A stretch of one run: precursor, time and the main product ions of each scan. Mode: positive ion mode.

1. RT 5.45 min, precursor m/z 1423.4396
(227.101,28%); (298.179,17%); (300.190,23%); (308.197,24%); (326.172,46%); (340.166,21%); (342.178,22%); (393.182,20%); (409.246,32%); (455.268,26%); (457.213,24%); (463.259,20%); (475.225,17%); (514.234,27%); (537.301,20%); (583.328,100%); (584.330,26%); (620.343,18%); (638.352,50%); (639.355,27%); (707.380,25%); (708.387,16%); (718.347,69%); (719.348,22%); (864.469,17%); (933.539,20%); (968.032,18%); (968.524,18%); (1032.616,52%); (1033.612,32%); (1071.596,20%); (1195.612,20%); (1286.695,15%); (1300.656,59%); (1301.663,44%); (1302.679,17%)

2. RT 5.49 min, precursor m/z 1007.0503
(120.081,22%); (136.077,17%); (173.129,19%); (197.129,25%); (199.106,27%); (201.124,62%); (217.133,28%); (226.118,35%); (227.101,80%); (245.118,20%); (249.129,25%); (296.195,35%); (300.193,59%); (308.194,20%); (326.171,67%); (337.226,17%); (340.161,70%); (342.182,30%); (365.219,21%); (409.249,21%); (453.246,34%); (455.264,44%); (456.269,20%); (463.258,29%); (472.297,18%); (475.222,84%); (476.227,17%); (537.305,17%); (583.325,100%); (584.328,35%); (609.345,21%); (610.356,18%); (638.353,30%); (809.419,21%); (933.542,32%); (969.020,19%)

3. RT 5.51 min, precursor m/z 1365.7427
(197.131,7%); (227.102,29%); (243.171,7%); (253.156,7%); (271.167,9%); (296.193,10%); (326.172,21%); (342.185,11%); (352.216,8%); (370.234,13%); (409.251,8%); (455.265,19%); (457.210,10%); (475.224,100%); (476.228,22%); (477.232,7%); (533.298,12%); (555.325,7%); (583.325,44%); (584.333,13%); (603.276,13%); (609.335,8%); (638.354,18%); (776.438,10%); (777.428,8%); (864.456,9%); (908.484,12%); (933.530,9%); (1003.551,9%); (1032.608,25%); (1033.617,13%); (1057.542,37%); (1058.547,19%); (1059.543,14%); (1141.636,7%); (1156.607,8%)

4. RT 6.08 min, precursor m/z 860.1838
(120.083,3%); (239.162,100%); (240.166,13%); (644.010,21%); (645.013,6%)

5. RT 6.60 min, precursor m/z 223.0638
(149.039,15%); (169.036,13%); (191.001,22%); (198.958,12%); (209.011,100%)

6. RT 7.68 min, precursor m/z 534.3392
(133.087,5%); (177.112,5%); (333.186,5%); (531.331,8%); (534.337,100%)

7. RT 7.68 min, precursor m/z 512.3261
(133.086,5%); (487.307,5%); (512.328,100%)

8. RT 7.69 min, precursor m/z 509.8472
(133.085,62%); (289.159,100%); (507.320,89%)

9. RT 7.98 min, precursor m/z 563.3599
(133.086,4%); (282.280,12%); (310.312,7%); (561.108,4%); (563.359,100%)

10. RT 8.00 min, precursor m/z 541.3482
(541.345,100%); (541.848,70%)

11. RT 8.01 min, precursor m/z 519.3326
(377.210,5%); (519.333,100%)

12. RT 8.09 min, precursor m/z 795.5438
(184.072,3%); (606.558,2%); (607.556,4%); (795.543,100%)

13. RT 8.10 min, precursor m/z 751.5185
(86.097,2%); (184.072,25%); (751.518,100%)

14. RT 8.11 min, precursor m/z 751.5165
(124.998,2%); (184.074,24%); (185.077,4%); (749.588,2%); (751.518,100%)

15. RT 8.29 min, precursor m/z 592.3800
(135.001,4%); (184.073,39%); (333.191,3%); (367.250,4%); (592.380,100%)

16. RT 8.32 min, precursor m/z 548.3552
(548.355,100%)

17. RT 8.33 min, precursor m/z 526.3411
(526.341,100%)

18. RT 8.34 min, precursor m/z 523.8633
(523.329,100%)

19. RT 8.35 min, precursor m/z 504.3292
(133.085,7%); (501.374,7%); (502.382,5%); (504.328,100%)

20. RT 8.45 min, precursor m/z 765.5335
(184.074,6%); (185.076,4%); (186.078,1%); (393.264,19%); (394.265,4%); (395.268,1%); (439.300,2%); (765.534,100%)

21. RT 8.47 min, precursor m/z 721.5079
(184.072,1%); (393.259,3%); (721.507,100%)

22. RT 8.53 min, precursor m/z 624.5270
(323.256,18%); (324.259,3%); (475.993,3%); (477.990,5%); (540.006,13%); (558.015,4%); (622.029,100%)

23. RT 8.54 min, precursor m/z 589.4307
(323.255,1%); (587.549,13%); (589.429,100%)

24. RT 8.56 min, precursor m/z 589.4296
(587.554,56%); (589.428,100%)

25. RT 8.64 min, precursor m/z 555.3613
(236.237,3%); (553.256,5%); (555.362,100%)

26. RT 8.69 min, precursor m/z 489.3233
(489.323,100%)

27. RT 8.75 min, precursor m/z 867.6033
(207.996,4%); (605.552,10%); (606.550,9%); (748.568,3%); (867.602,100%)

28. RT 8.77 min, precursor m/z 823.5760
(184.074,2%); (823.575,100%)

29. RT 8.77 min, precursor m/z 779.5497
(146.980,3%); (184.074,21%); (185.076,4%); (598.552,12%); (599.561,3%); (722.544,13%); (723.549,3%); (779.550,100%)

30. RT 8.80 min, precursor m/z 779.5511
(86.099,2%); (124.999,2%); (146.981,5%); (184.073,30%); (185.076,3%); (598.551,18%); (599.558,11%); (600.556,2%); (722.548,23%); (723.550,8%); (776.614,2%); (779.548,100%)

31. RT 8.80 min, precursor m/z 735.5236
(184.076,8%); (735.524,100%)

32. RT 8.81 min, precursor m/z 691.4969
(395.278,2%); (691.497,100%)

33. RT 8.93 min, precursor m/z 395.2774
(125.002,6%); (145.083,6%); (184.072,24%); (236.236,11%); (285.240,16%); (303.187,4%); (395.277,100%)

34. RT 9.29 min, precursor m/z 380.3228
(124.999,11%); (184.074,100%); (185.078,8%); (236.237,61%); (237.244,11%); (264.271,5%)

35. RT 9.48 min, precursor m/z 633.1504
(73.049,1%); (149.045,1%); (223.061,2%); (224.065,1%); (225.049,2%); (227.040,1%); (281.051,1%); (282.057,1%); (285.011,2%); (286.007,1%); (287.007,1%); (299.060,2%); (300.063,2%); (301.060,3%); (303.017,1%); (355.069,4%); (356.071,3%); (357.064,4%); (358.068,1%); (359.035,1%); (360.032,1%); (361.027,2%); (371.107,1%); (373.100,2%); (374.097,1%); (375.075,1%); (431.098,1%); (633.151,100%)

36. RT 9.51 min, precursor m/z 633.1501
(73.049,1%); (223.065,4%); (224.063,1%); (225.048,2%); (227.040,2%); (231.085,1%); (268.994,1%); (282.050,1%); (285.010,3%); (286.012,3%); (287.009,3%); (299.063,2%); (300.064,1%); (301.056,3%); (302.055,1%); (355.070,3%); (356.074,3%); (357.070,7%); (358.070,2%); (359.029,1%); (360.021,2%); (361.027,2%); (373.098,2%); (374.101,1%); (423.306,1%); (633.150,100%)

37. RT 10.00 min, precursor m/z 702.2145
(167.053,23%); (184.892,6%); (223.064,44%); (224.061,7%); (225.043,33%); (227.042,6%); (267.001,10%); (281.054,17%); (285.009,35%); (286.010,8%); (287.006,8%); (297.084,12%); (299.063,60%); (300.064,29%); (303.020,9%); (355.070,100%); (356.072,38%); (357.070,24%); (359.030,66%); (360.031,24%); (361.030,10%); (365.111,8%); (371.102,17%); (373.071,12%); (429.088,36%); (430.090,12%); (431.090,11%); (445.122,8%)

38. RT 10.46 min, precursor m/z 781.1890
(184.074,5%); (223.064,1%); (285.012,1%); (299.063,2%); (300.064,1%); (301.060,1%); (355.073,2%); (356.074,1%); (357.069,2%); (358.066,1%); (359.024,1%); (360.027,1%); (361.025,1%); (371.098,1%); (372.098,1%); (373.103,1%); (431.089,1%); (598.554,1%); (599.566,1%); (722.550,1%); (723.562,1%); (781.188,100%)

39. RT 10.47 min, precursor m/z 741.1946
(73.045,6%); (91.059,4%); (149.045,31%); (167.056,38%); (168.056,9%); (221.084,8%); (225.043,21%); (226.043,4%); (227.039,4%); (239.094,30%); (240.099,9%); (267.002,4%); (281.050,16%); (282.053,11%); (283.041,4%); (285.009,13%); (299.062,100%); (300.063,39%); (301.063,9%); (326.967,4%); (341.020,8%); (342.017,4%); (344.978,17%); (355.069,20%); (356.071,7%); (357.068,6%); (359.028,54%); (360.032,14%); (361.026,14%); (415.041,14%); (416.040,10%); (417.038,6%); (429.092,9%); (430.090,4%); (503.108,5%); (504.105,6%)

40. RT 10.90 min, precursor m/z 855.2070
(223.066,1%); (225.046,1%); (299.063,2%); (300.065,1%); (355.071,2%); (356.074,3%); (357.069,2%); (359.036,1%); (360.030,1%); (361.027,1%); (371.098,1%); (372.103,1%); (373.100,1%); (430.089,1%); (855.206,100%)

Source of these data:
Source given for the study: food metagenome
MS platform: maXis
Material: yogurt
Method: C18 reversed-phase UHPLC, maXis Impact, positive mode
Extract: ethanol
Study: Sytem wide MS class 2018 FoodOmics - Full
